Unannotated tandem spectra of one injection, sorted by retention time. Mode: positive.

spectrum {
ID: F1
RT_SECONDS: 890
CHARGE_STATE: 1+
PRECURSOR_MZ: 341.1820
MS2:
198.0861 <1.00>, 199.0871 <0.12>, 226.0091 <0.04>, 241.0610 <0.07>, 242.0160 <0.06>, 243.0210 <0.03>, 254.1460 <0.02>, 267.1301 <0.04>, 295.1651 <0.17>, 296.1181 <0.08>
297.1140 <0.07>, 298.0310 <0.05>, 313.1291 <0.05>, 323.1131 <0.05>, 326.1031 <0.04>
}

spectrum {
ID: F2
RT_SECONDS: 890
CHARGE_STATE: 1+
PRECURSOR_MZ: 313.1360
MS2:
199.1561 <0.02>, 200.0481 <0.02>, 214.0461 <0.25>, 215.0301 <0.06>, 227.1561 <0.05>, 232.1131 <0.04>, 241.1481 <0.03>, 242.0491 <1.00>, 243.0640 <0.14>, 260.0471 <0.17>
261.0741 <0.03>, 267.2290 <0.02>, 270.0881 <0.02>, 271.0811 <0.02>, 286.2180 <0.03>, 294.2321 <0.03>, 295.1370 <0.90>, 296.1430 <0.21>
}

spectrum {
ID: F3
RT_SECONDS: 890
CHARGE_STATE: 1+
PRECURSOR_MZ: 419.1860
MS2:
262.0871 <0.06>, 263.0810 <0.14>, 273.0360 <0.03>, 281.0990 <0.02>, 290.1771 <0.22>, 291.0750 <1.00>, 292.0080 <0.08>, 308.1501 <0.05>, 309.1021 <0.21>, 356.1311 <0.05>
358.1611 <0.03>, 373.1400 <0.34>, 374.1120 <0.42>, 375.0691 <0.10>, 391.1660 <0.03>, 401.1561 <0.06>, 402.1100 <0.54>, 403.1031 <0.12>
}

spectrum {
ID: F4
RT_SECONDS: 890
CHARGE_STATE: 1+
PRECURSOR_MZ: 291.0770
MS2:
247.1151 <0.14>, 262.1171 <0.07>, 263.0550 <1.00>, 264.0990 <0.07>, 273.1040 <0.04>, 281.1571 <0.19>
}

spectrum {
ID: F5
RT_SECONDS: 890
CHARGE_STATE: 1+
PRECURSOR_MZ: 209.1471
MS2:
68.0220 <0.06>, 86.1091 <0.36>, 125.0541 <0.08>, 138.0821 <0.07>, 149.1821 <0.20>, 163.1781 <0.19>, 164.0411 <0.39>, 165.2081 <0.11>, 166.0821 <0.19>, 167.1741 <0.08>
168.1511 <0.06>, 173.0991 <0.08>, 180.1841 <0.13>, 181.0891 <1.00>, 181.9840 <0.32>, 190.2431 <0.08>, 191.1250 <0.82>, 192.0550 <0.33>
}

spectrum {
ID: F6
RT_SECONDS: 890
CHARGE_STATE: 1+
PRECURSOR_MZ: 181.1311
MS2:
67.9540 <0.05>, 70.0151 <0.10>, 86.1181 <0.51>, 98.0070 <0.05>, 111.1040 <0.09>, 113.0531 <0.19>, 124.0980 <0.04>, 125.1310 <0.07>, 136.0671 <0.10>, 137.0640 <0.03>
139.9930 <0.02>, 153.1001 <1.00>, 154.0421 <0.10>, 155.1211 <0.02>, 164.1581 <0.04>, 165.0500 <0.16>, 167.0690 <0.03>
}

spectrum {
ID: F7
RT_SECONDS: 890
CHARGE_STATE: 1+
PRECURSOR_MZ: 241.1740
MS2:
105.0630 <0.06>, 107.1461 <0.05>, 119.0471 <0.08>, 131.0610 <0.11>, 145.0870 <0.05>, 157.0861 <0.11>, 171.0321 <0.21>, 183.1391 <0.06>, 185.0970 <0.27>, 185.9450 <0.09>
196.1931 <0.06>, 197.1690 <0.17>, 199.1651 <1.00>, 200.1211 <0.11>, 213.1631 <0.36>, 214.1570 <0.08>, 223.2000 <0.35>, 224.0461 <0.06>
}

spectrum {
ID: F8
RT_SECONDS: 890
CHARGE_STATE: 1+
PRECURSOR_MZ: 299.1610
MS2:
223.0551 <0.20>, 239.1240 <0.28>, 241.2131 <0.95>, 243.0451 <0.18>, 252.0400 <0.19>, 253.1351 <0.54>, 254.0201 <0.25>, 255.1201 <0.27>, 256.1311 <0.22>, 257.1421 <0.35>
258.0240 <0.20>, 269.1511 <0.21>, 270.1470 <0.41>, 271.1300 <0.78>, 272.0630 <0.83>, 280.1130 <0.31>, 281.0890 <1.00>, 282.0900 <0.29>
}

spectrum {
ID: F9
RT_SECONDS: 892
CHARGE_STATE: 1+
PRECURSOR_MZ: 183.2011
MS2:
70.0231 <0.06>, 86.1060 <0.03>, 127.1371 <0.15>, 138.1701 <1.00>, 139.1121 <0.09>, 155.1971 <1.00>, 156.1081 <0.15>
}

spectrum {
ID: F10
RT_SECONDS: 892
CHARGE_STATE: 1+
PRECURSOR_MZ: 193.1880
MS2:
70.0211 <0.06>, 70.9340 <0.03>, 81.0330 <0.02>, 87.0520 <0.06>, 105.1061 <0.37>, 107.0641 <0.26>, 119.0900 <0.09>, 121.1450 <0.03>, 133.0740 <0.06>, 135.1651 <0.05>
138.1140 <0.05>, 150.0321 <0.04>, 151.1490 <0.04>, 152.0720 <0.06>, 165.1370 <0.09>, 166.0930 <0.14>, 175.1581 <1.00>, 176.0101 <0.08>
}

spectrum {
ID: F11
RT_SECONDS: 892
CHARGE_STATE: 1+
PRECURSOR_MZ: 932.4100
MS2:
382.2141 <0.08>, 495.2061 <1.00>, 496.1580 <0.17>, 551.1691 <0.06>, 552.2701 <0.46>, 553.1851 <0.15>, 608.2881 <0.04>, 703.2800 <0.08>, 704.3110 <0.04>, 721.2510 <0.10>
722.5970 <0.07>, 762.3541 <0.90>, 763.4250 <0.29>, 819.3771 <0.03>, 820.3301 <0.04>, 897.4750 <0.04>, 914.3771 <0.06>, 915.4221 <0.04>
}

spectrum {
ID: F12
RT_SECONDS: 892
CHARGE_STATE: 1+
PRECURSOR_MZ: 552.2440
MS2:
212.1400 <0.49>, 213.0920 <0.04>, 248.2481 <0.03>, 249.1611 <0.03>, 266.1410 <0.09>, 269.0351 <0.06>, 353.0340 <0.04>, 381.2081 <0.18>, 382.1790 <1.00>, 383.2061 <0.21>
438.1770 <0.08>, 439.3521 <0.03>, 494.1381 <0.05>, 495.2361 <0.22>, 496.3860 <0.05>, 523.1940 <0.05>, 534.2531 <0.22>, 535.3130 <0.08>
}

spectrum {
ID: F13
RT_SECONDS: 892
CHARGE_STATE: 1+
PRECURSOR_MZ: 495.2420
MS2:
155.0831 <0.16>, 182.0861 <0.07>, 212.2090 <0.57>, 213.0991 <0.13>, 227.0800 <0.11>, 251.0521 <0.21>, 252.0990 <0.07>, 269.1971 <0.79>, 374.1741 <0.11>, 375.1880 <0.07>
381.2310 <0.24>, 382.2461 <1.00>, 383.0530 <0.12>, 392.0851 <0.25>, 459.1651 <0.06>, 476.1100 <0.10>, 477.2070 <0.13>, 478.1951 <0.13>
}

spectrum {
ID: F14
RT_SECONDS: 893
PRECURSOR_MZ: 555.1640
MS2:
343.0591 <0.56>, 367.1920 <0.44>, 371.2380 <0.34>, 423.1801 <0.28>, 431.0010 <0.33>, 440.1801 <0.39>, 442.1111 <0.30>, 460.1701 <0.29>, 498.2261 <0.27>, 509.2861 <0.39>
510.3141 <0.33>, 511.1180 <0.46>, 518.0870 <0.46>, 526.3190 <0.69>, 527.1710 <0.41>, 536.1750 <0.90>, 537.2440 <1.00>, 539.9451 <0.70>
}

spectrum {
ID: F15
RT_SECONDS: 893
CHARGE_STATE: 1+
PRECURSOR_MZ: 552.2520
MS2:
343.0390 <0.21>, 364.1641 <0.14>, 381.1871 <0.37>, 390.0691 <0.36>, 404.1650 <0.18>, 408.1750 <0.14>, 410.0470 <0.15>, 438.1740 <0.55>, 474.1741 <0.13>, 478.1771 <0.14>
505.2251 <0.50>, 508.1950 <0.18>, 509.0800 <0.14>, 511.1171 <0.15>, 524.0911 <0.52>, 525.2010 <0.77>, 534.1451 <0.72>, 535.2031 <1.00>
}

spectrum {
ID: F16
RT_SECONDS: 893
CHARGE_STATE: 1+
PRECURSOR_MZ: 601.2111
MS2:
397.1680 <0.21>, 455.1031 <0.10>, 470.1971 <0.19>, 488.3210 <0.16>, 525.2720 <0.11>, 552.7941 <0.12>, 555.2290 <0.18>, 556.2260 <0.10>, 557.2391 <0.16>, 558.1611 <0.11>
564.1641 <0.20>, 565.1971 <0.17>, 572.2261 <0.43>, 573.2610 <0.61>, 574.2090 <0.27>, 582.1921 <0.71>, 583.2830 <1.00>, 584.2310 <0.38>
}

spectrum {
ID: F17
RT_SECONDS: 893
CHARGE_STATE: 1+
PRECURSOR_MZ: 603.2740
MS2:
443.0490 <0.12>, 456.1640 <0.14>, 458.4250 <0.19>, 471.1771 <0.15>, 489.2211 <0.19>, 505.1630 <0.12>, 531.1820 <0.17>, 536.2110 <0.16>, 554.2070 <0.15>, 556.3641 <0.12>
558.2181 <0.15>, 559.2621 <0.15>, 566.1520 <0.29>, 574.2751 <0.76>, 575.2911 <0.84>, 584.2651 <0.97>, 585.2441 <1.00>, 593.5831 <0.22>
}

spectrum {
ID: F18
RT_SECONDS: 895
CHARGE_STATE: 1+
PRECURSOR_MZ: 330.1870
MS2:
216.0470 <0.08>, 230.1691 <0.22>, 232.0421 <0.09>, 244.1001 <0.12>, 245.0991 <1.00>, 246.0241 <0.17>, 261.1410 <0.12>, 262.0591 <0.09>, 263.1241 <0.08>, 274.1541 <0.07>
285.1771 <0.11>, 301.1160 <0.13>, 302.1041 <0.12>, 303.1391 <0.08>, 311.1291 <0.10>, 312.1390 <0.16>, 313.0811 <0.53>, 314.0900 <0.14>
}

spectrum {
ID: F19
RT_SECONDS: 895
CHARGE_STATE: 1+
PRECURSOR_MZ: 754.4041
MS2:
318.0110 <0.05>, 324.3161 <0.08>, 403.2070 <0.05>, 431.1460 <0.10>, 494.1711 <0.03>, 613.3221 <0.24>, 614.4490 <0.10>, 640.6201 <0.04>, 641.3751 <1.00>, 642.2971 <0.35>
726.4380 <0.17>, 727.4230 <0.03>
}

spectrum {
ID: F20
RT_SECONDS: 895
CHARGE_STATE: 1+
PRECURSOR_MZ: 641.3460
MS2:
318.1241 <0.05>, 324.1960 <0.08>, 494.3370 <0.22>, 495.1581 <0.04>, 613.2780 <1.00>, 614.3781 <0.11>
}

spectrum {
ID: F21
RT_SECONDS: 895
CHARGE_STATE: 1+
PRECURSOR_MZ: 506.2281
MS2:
171.0630 <0.03>, 261.1601 <0.04>, 290.1651 <0.02>, 318.1141 <0.50>, 319.0491 <0.06>, 336.2151 <0.04>, 393.2101 <0.02>, 403.2261 <0.43>, 404.2261 <0.10>, 405.1891 <0.03>
431.2101 <1.00>, 432.2581 <0.17>, 460.2551 <0.02>, 488.2761 <0.06>
}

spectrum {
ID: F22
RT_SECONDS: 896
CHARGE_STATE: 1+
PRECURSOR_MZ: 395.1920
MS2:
267.0901 <0.13>, 282.1681 <0.03>, 285.1291 <0.04>, 348.1400 <0.02>, 349.2381 <0.03>, 350.1330 <0.39>, 351.0551 <0.04>, 352.1611 <0.07>, 365.1480 <0.02>, 366.1170 <0.08>
367.1641 <1.00>, 368.0331 <0.07>, 376.1391 <0.06>, 377.1221 <0.07>, 378.0860 <0.06>
}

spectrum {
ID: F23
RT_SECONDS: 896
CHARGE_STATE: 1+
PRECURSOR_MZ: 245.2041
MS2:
86.1211 <1.00>, 87.0650 <0.03>, 132.1031 <0.14>, 199.1731 <0.20>, 200.0511 <0.02>, 218.1791 <0.02>, 227.1140 <0.08>
}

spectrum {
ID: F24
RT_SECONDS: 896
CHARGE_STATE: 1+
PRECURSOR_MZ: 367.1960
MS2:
237.1710 <0.13>, 254.1611 <0.12>, 262.0760 <0.24>, 264.9590 <0.21>, 266.1301 <1.00>, 267.0331 <0.80>, 282.1060 <0.32>, 284.0450 <0.24>, 285.1490 <0.46>, 321.0570 <0.16>
322.1530 <0.12>, 326.2370 <0.13>, 337.9841 <0.12>, 339.0870 <0.19>, 340.0201 <0.16>, 349.1561 <0.50>, 350.1031 <0.97>, 351.1171 <0.12>
}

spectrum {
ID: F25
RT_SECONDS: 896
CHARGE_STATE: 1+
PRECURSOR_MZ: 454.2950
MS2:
313.2020 <0.03>, 341.2440 <0.18>, 342.1340 <0.04>, 352.2151 <0.02>, 409.2421 <0.06>, 426.2740 <1.00>, 427.2721 <0.19>, 436.3201 <0.09>
}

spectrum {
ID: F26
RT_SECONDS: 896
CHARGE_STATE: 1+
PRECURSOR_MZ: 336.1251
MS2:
120.0461 <0.07>, 143.0381 <0.47>, 166.0600 <0.08>, 171.0391 <1.00>, 171.9031 <0.02>, 177.1360 <0.02>, 189.0751 <0.08>, 223.0911 <0.34>, 223.8821 <0.02>, 273.1541 <0.04>
290.2131 <0.04>, 318.0811 <0.12>
}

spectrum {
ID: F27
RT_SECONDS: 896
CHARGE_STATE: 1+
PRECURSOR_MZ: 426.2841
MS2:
188.1831 <0.07>, 211.1510 <0.17>, 228.1430 <0.04>, 239.1861 <0.30>, 240.1140 <0.03>, 296.1611 <0.05>, 313.2440 <0.16>, 314.0291 <0.03>, 341.2281 <0.44>, 352.2921 <0.78>
353.2711 <0.12>, 381.2310 <0.11>, 408.4271 <0.13>, 409.2650 <1.00>, 410.3111 <0.11>
}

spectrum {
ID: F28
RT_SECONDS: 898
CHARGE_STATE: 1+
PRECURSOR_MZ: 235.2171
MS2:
111.0991 <0.09>, 119.1291 <0.05>, 125.1291 <0.15>, 127.0711 <0.03>, 131.0920 <0.07>, 145.0331 <0.15>, 147.1441 <0.61>, 159.1231 <0.16>, 165.1251 <0.05>, 175.1071 <0.08>
189.1341 <0.27>, 191.2051 <0.04>, 193.2431 <0.08>, 199.1121 <0.05>, 207.1751 <0.10>, 217.1431 <1.00>, 218.0091 <0.03>
}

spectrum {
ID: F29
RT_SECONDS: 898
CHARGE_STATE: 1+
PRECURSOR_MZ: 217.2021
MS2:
107.0971 <0.18>, 109.1000 <0.05>, 111.0361 <0.41>, 119.1371 <0.05>, 131.0091 <0.04>, 145.1351 <0.62>, 147.1101 <1.00>, 148.1040 <0.10>, 157.0580 <0.06>, 159.1571 <0.92>
160.1051 <0.09>, 161.0821 <0.12>, 173.1521 <0.12>, 174.1530 <0.04>, 175.1811 <0.45>, 189.2261 <0.30>, 199.1761 <0.36>, 200.2271 <0.04>
}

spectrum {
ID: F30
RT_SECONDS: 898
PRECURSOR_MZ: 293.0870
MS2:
119.1131 <0.04>, 175.0211 <0.04>, 189.1701 <0.42>, 217.1391 <0.24>, 218.1411 <0.03>, 235.1190 <0.04>, 236.0130 <0.06>, 246.1981 <0.16>, 247.0531 <0.05>, 249.2651 <0.05>
251.0460 <0.09>, 264.1721 <0.07>, 265.0621 <1.00>, 266.0891 <0.07>, 274.1290 <0.04>, 275.1081 <0.13>, 283.0981 <0.19>, 284.0451 <0.04>
}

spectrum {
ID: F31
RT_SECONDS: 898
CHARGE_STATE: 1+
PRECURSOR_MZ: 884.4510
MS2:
573.2551 <0.08>, 601.2820 <0.16>, 602.3591 <0.05>, 669.3591 <0.08>, 686.3771 <0.06>, 696.4191 <0.06>, 713.3250 <0.08>, 714.3661 <0.27>, 753.3251 <0.14>, 770.3961 <0.31>
771.4010 <0.40>, 782.4051 <0.06>, 839.4550 <0.07>, 855.4680 <0.16>, 856.4521 <0.62>, 857.4780 <0.11>, 866.4930 <1.00>, 867.4980 <0.18>
}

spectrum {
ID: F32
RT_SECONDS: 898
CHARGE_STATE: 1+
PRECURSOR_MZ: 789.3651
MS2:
318.1870 <0.04>, 403.2791 <0.03>, 431.2391 <0.06>, 460.2271 <0.03>, 488.1920 <0.10>, 489.1640 <0.03>, 556.2601 <0.02>, 573.3411 <0.40>, 574.3271 <0.14>, 583.3431 <0.04>
600.5920 <0.02>, 601.3150 <1.00>, 602.2751 <0.31>, 603.1741 <0.02>, 714.2740 <0.02>
}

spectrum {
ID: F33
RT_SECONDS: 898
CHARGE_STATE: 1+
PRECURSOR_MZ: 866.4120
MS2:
491.2541 <0.22>, 509.2151 <0.20>, 532.2701 <0.33>, 548.2441 <0.46>, 566.3981 <0.40>, 583.2501 <0.23>, 651.2761 <0.36>, 679.4001 <0.43>, 696.2760 <0.20>, 713.3561 <0.22>
753.3730 <1.00>, 754.3741 <0.20>, 781.3810 <0.34>, 792.4791 <0.18>, 838.5101 <0.91>, 839.5370 <0.30>, 848.2791 <0.46>, 849.4431 <0.28>
}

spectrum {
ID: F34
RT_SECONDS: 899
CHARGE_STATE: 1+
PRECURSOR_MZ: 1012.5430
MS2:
601.2610 <0.05>, 729.3450 <0.04>, 753.4371 <0.04>, 771.3880 <0.04>, 797.3820 <0.04>, 842.3981 <0.05>, 866.4241 <0.04>, 881.4100 <0.06>, 882.4941 <0.03>, 884.4490 <0.10>
899.4551 <0.14>, 900.4360 <0.04>, 910.3860 <0.04>, 967.5030 <0.05>, 984.4641 <0.15>, 985.6161 <0.05>, 994.5060 <1.00>, 995.4910 <0.46>
}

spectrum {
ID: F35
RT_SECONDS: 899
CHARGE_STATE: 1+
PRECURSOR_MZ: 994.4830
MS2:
476.2460 <0.20>, 506.2020 <0.22>, 547.2581 <0.24>, 637.2841 <0.19>, 676.2621 <0.18>, 677.3730 <0.16>, 847.3970 <0.17>, 864.3450 <0.21>, 866.3860 <0.27>, 881.3801 <0.39>
882.4351 <0.26>, 923.4321 <0.34>, 949.4170 <0.18>, 958.4470 <0.20>, 966.4410 <0.60>, 967.4681 <0.31>, 976.4241 <1.00>, 977.4161 <0.36>
}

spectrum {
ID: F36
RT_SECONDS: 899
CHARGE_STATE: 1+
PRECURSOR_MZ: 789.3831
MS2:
403.1780 <0.03>, 431.1601 <0.05>, 488.2811 <0.08>, 573.3011 <0.25>, 574.4120 <0.08>, 583.4330 <0.09>, 584.3751 <0.04>, 601.3221 <1.00>, 602.3521 <0.28>, 603.1330 <0.02>
}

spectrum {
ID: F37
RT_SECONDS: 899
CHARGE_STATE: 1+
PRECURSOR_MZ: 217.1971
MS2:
107.0711 <0.14>, 109.1501 <0.07>, 111.1101 <0.35>, 131.0941 <0.16>, 143.1040 <0.06>, 145.1031 <0.59>, 147.1201 <0.91>, 157.0981 <0.22>, 159.1161 <1.00>, 161.0771 <0.14>
172.0881 <0.16>, 173.1271 <0.16>, 174.0831 <0.10>, 175.1091 <0.52>, 189.1691 <0.34>, 190.1181 <0.26>, 199.1631 <0.81>, 200.1641 <0.16>
}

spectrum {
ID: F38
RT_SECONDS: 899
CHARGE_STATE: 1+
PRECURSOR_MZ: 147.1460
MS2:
54.9391 <0.02>, 91.0911 <0.11>, 105.1061 <1.00>, 106.1130 <0.06>, 119.1131 <0.76>, 120.0900 <0.03>, 131.1311 <0.03>
}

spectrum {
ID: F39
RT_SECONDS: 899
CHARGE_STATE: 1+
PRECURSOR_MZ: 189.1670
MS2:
81.0731 <0.09>, 95.0880 <0.20>, 105.0960 <0.22>, 107.0970 <0.07>, 109.0340 <0.05>, 119.1151 <0.92>, 133.1121 <0.90>, 134.0891 <0.09>, 145.1221 <0.06>, 146.1941 <0.08>
147.0961 <1.00>, 148.1080 <0.05>, 149.1291 <0.05>, 160.0510 <0.10>, 161.1581 <0.46>, 162.1931 <0.18>, 171.0561 <0.07>, 175.1151 <0.12>
}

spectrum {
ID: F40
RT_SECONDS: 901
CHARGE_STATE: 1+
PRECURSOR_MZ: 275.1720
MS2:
90.8670 <0.03>, 159.9850 <0.04>, 172.1390 <0.07>, 196.1161 <0.10>, 214.1400 <0.04>, 217.9980 <0.03>, 229.1710 <0.07>, 244.8590 <0.05>, 247.0610 <0.13>, 248.0600 <0.04>
249.2640 <0.04>, 257.1000 <1.00>, 258.0750 <0.17>, 267.0000 <0.03>
}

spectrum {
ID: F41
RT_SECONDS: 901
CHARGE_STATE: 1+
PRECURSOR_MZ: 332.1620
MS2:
209.1721 <0.03>, 218.0891 <0.04>, 231.0481 <0.04>, 249.0731 <0.03>, 257.1471 <1.00>, 258.1210 <0.12>, 274.1431 <0.04>, 275.1741 <0.07>, 286.1641 <0.11>, 287.1260 <0.13>
288.1400 <0.08>, 289.2381 <0.06>, 303.1160 <0.12>, 304.1561 <0.22>, 305.0890 <0.10>, 313.2201 <0.13>, 314.2361 <0.35>, 315.2341 <0.23>
}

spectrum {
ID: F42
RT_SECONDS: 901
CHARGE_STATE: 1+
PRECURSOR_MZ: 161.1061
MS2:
120.0270 <1.00>, 132.3431 <0.23>, 133.2661 <0.17>, 146.1060 <0.08>, 153.3210 <0.06>
}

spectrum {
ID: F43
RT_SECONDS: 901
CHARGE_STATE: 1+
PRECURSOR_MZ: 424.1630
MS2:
376.1431 <1.00>, 377.0881 <0.22>, 378.0120 <0.03>, 406.1271 <0.22>, 407.1190 <0.06>
}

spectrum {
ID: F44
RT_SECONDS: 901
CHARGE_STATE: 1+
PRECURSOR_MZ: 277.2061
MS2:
93.1311 <0.23>, 95.0731 <0.07>, 107.0980 <0.11>, 121.1341 <1.00>, 121.9370 <0.10>, 135.1161 <0.79>, 135.9571 <0.06>, 149.1271 <0.18>, 163.2121 <0.15>, 177.1260 <0.08>
181.1260 <0.07>, 195.1491 <0.21>, 196.0101 <0.06>, 221.1731 <0.08>, 234.1841 <0.06>, 241.1480 <0.09>, 250.1530 <0.11>, 259.1330 <0.47>
}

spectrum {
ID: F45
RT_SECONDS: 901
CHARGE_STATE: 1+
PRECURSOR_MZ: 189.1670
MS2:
69.0051 <0.02>, 81.1051 <0.13>, 83.0771 <0.02>, 93.0900 <0.02>, 95.0601 <0.16>, 105.0991 <0.15>, 107.0830 <0.13>, 109.0981 <0.09>, 119.1241 <0.57>, 121.1421 <0.09>
133.1131 <1.00>, 134.0420 <0.03>, 147.1411 <0.87>, 148.0560 <0.02>, 161.0931 <0.34>, 162.0141 <0.02>
}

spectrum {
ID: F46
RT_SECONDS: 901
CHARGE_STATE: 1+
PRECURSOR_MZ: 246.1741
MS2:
133.0540 <0.09>, 136.1041 <0.08>, 147.1891 <0.18>, 161.1881 <0.13>, 162.0581 <0.38>, 176.1861 <0.10>, 177.1851 <0.12>, 179.0631 <0.40>, 187.1860 <0.09>, 189.1361 <1.00>
190.0991 <0.32>, 191.0861 <0.18>, 203.1651 <0.11>, 204.1281 <0.21>, 217.1591 <0.34>, 218.1971 <0.52>, 219.0720 <0.27>, 229.1271 <0.34>
}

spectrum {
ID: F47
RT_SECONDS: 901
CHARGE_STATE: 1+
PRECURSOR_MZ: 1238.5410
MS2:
601.3400 <0.10>, 638.3580 <0.11>, 824.3740 <0.13>, 827.3450 <0.11>, 842.4170 <0.18>, 921.3491 <0.19>, 1012.4551 <0.11>, 1023.5981 <0.10>, 1068.4031 <0.21>, 1107.3730 <0.11>
1110.5530 <0.17>, 1125.5260 <0.21>, 1202.5021 <0.13>, 1210.5460 <0.63>, 1211.5840 <0.21>, 1219.8640 <0.11>, 1220.5741 <1.00>, 1221.4871 <0.67>
}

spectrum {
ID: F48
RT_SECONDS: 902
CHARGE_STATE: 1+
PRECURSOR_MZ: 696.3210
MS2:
492.2701 <0.15>, 548.0780 <0.15>, 565.0790 <0.41>, 581.3000 <0.16>, 582.2231 <0.27>, 583.2010 <0.22>, 623.1360 <0.19>, 650.3151 <0.18>, 651.2460 <0.16>, 652.1940 <0.14>
659.1871 <0.14>, 660.2110 <0.45>, 667.3231 <0.30>, 668.2841 <0.54>, 669.3420 <0.15>, 677.3730 <0.75>, 678.5151 <1.00>, 679.3320 <0.47>
}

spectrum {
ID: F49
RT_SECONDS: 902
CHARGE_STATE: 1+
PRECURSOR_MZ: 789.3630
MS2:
404.0730 <0.02>, 431.1811 <0.05>, 470.3780 <0.02>, 488.1870 <0.04>, 489.1700 <0.02>, 556.2620 <0.02>, 573.3271 <0.24>, 574.2650 <0.08>, 583.4590 <0.09>, 600.1670 <0.08>
601.2770 <1.00>, 602.4031 <0.34>, 603.3791 <0.03>, 697.9481 <0.02>, 771.4651 <0.03>, 772.5180 <0.03>
}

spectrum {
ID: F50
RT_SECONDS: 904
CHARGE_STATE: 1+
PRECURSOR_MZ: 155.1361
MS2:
69.0560 <0.04>, 87.0471 <0.06>, 99.0241 <0.04>, 114.0560 <0.32>, 127.1711 <1.00>, 128.0830 <0.03>
}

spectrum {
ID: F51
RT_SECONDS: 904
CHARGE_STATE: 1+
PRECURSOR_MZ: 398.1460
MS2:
261.0500 <0.09>, 279.0990 <0.03>, 281.1601 <0.03>, 291.0491 <0.04>, 309.0471 <0.66>, 310.0181 <0.13>, 327.1151 <0.20>, 328.0261 <0.05>, 350.1181 <1.00>, 351.1230 <0.27>
352.1341 <0.14>, 353.1030 <0.04>, 354.0481 <0.05>, 369.1631 <0.07>, 370.1421 <0.06>, 379.1181 <0.04>, 380.1190 <0.65>, 381.0721 <0.14>
}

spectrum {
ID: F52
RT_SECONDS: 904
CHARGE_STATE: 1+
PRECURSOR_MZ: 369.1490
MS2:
237.1441 <0.17>, 255.2860 <0.18>, 257.0800 <0.30>, 265.9550 <0.25>, 267.0701 <0.19>, 270.1591 <0.18>, 283.1691 <0.21>, 284.1341 <0.57>, 285.1501 <0.20>, 323.0731 <0.16>
324.0521 <0.22>, 326.2241 <1.00>, 327.2050 <0.38>, 340.1620 <0.30>, 342.2921 <0.19>, 351.0690 <0.43>, 352.0881 <0.77>, 353.0370 <0.17>
}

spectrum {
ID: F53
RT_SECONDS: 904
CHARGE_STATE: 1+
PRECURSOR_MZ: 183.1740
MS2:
70.0111 <0.04>, 86.0121 <0.03>, 127.0951 <0.13>, 138.0981 <0.94>, 139.1350 <0.05>, 155.1261 <1.00>, 156.0880 <0.08>
}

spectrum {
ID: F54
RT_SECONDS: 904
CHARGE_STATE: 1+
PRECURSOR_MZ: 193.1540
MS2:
69.9290 <0.06>, 70.9931 <0.03>, 87.1090 <0.05>, 105.1251 <0.28>, 107.0341 <0.22>, 109.0830 <0.05>, 119.1131 <0.09>, 133.1360 <0.11>, 135.1570 <0.05>, 137.0561 <0.06>
137.9741 <0.05>, 151.0640 <0.04>, 152.0321 <0.05>, 164.0070 <0.05>, 165.0241 <0.26>, 166.1081 <0.20>, 175.1291 <1.00>, 175.9421 <0.04>
}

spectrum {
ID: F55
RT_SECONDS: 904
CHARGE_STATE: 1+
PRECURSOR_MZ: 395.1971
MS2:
267.1060 <0.04>, 282.1230 <0.06>, 348.1280 <0.03>, 349.2330 <0.04>, 350.1141 <0.25>, 351.0901 <0.02>, 352.1771 <0.02>, 366.2321 <0.11>, 367.1931 <1.00>, 368.1261 <0.04>
376.2031 <0.07>, 377.1650 <0.10>, 378.2050 <0.06>
}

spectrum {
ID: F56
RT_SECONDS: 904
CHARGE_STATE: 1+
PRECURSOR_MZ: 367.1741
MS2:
235.0600 <0.22>, 254.1521 <0.22>, 255.1171 <0.34>, 262.0910 <0.54>, 265.9910 <0.37>, 267.1120 <0.25>, 282.1230 <0.55>, 285.2610 <0.18>, 300.2760 <0.19>, 321.2491 <0.25>
322.0961 <0.25>, 324.0540 <0.38>, 326.1971 <0.21>, 337.9951 <0.22>, 339.2161 <0.42>, 348.0811 <0.28>, 349.1541 <0.62>, 350.1431 <1.00>
}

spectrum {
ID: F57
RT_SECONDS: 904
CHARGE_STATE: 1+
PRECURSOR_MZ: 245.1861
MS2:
131.0670 <0.07>, 132.0971 <0.56>, 163.2090 <0.08>, 178.1360 <0.05>, 188.9370 <0.04>, 199.1171 <1.00>, 216.9950 <0.10>, 218.0870 <0.16>, 227.1881 <0.62>, 228.1011 <0.08>
229.1580 <0.05>, 236.0500 <0.13>, 242.1691 <0.05>, 243.0010 <0.07>
}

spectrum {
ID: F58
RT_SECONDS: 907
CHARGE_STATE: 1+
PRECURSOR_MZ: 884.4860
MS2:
573.3370 <0.07>, 601.3141 <0.14>, 641.3890 <0.05>, 669.3851 <0.11>, 686.3160 <0.06>, 696.3450 <0.07>, 714.3591 <0.28>, 715.3690 <0.05>, 753.3901 <0.16>, 770.3461 <0.05>
771.3671 <0.40>, 772.3611 <0.08>, 782.4341 <0.08>, 839.4421 <0.06>, 856.4781 <0.88>, 857.4630 <0.22>, 866.4380 <1.00>, 867.4351 <0.30>
}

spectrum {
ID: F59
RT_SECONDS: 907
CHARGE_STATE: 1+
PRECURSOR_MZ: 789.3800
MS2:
318.1631 <0.03>, 403.2910 <0.03>, 431.2400 <0.08>, 460.2140 <0.02>, 488.2251 <0.11>, 489.2610 <0.05>, 573.3231 <0.41>, 574.3190 <0.14>, 583.3541 <0.08>, 584.2900 <0.02>
601.3391 <1.00>, 602.3200 <0.30>, 714.4330 <0.02>
}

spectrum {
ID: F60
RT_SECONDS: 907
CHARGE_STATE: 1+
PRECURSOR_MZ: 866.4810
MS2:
491.1880 <0.27>, 509.2001 <0.30>, 532.2940 <0.24>, 548.1661 <0.42>, 549.3040 <0.14>, 566.2411 <0.58>, 567.3320 <0.17>, 651.3220 <0.41>, 679.3240 <0.32>, 696.3311 <0.29>
708.3791 <0.18>, 719.3400 <0.19>, 753.3911 <1.00>, 754.4210 <0.29>, 781.2971 <0.35>, 838.4451 <1.00>, 839.4011 <0.60>, 848.4211 <0.56>
}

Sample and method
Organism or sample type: Trichophyton erinacei
Instrument: Orbitrap Fusion
Study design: Culture broth extracts of the dermatophyte Trichophyton erinacei type strain were profiled by LC-MS and molecular networking to detect beta-lactam antibiotics. A pure penicillin G standard was run for comparison.
Medium: Sabouraud dextrose broth
Material: culture broth extract
Strain: IMI 101051
Extract: HP-20 resin, acetone eluate
Data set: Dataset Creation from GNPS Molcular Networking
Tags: Hedgehog, Trichophyton, Benzylpenicillin
Accession: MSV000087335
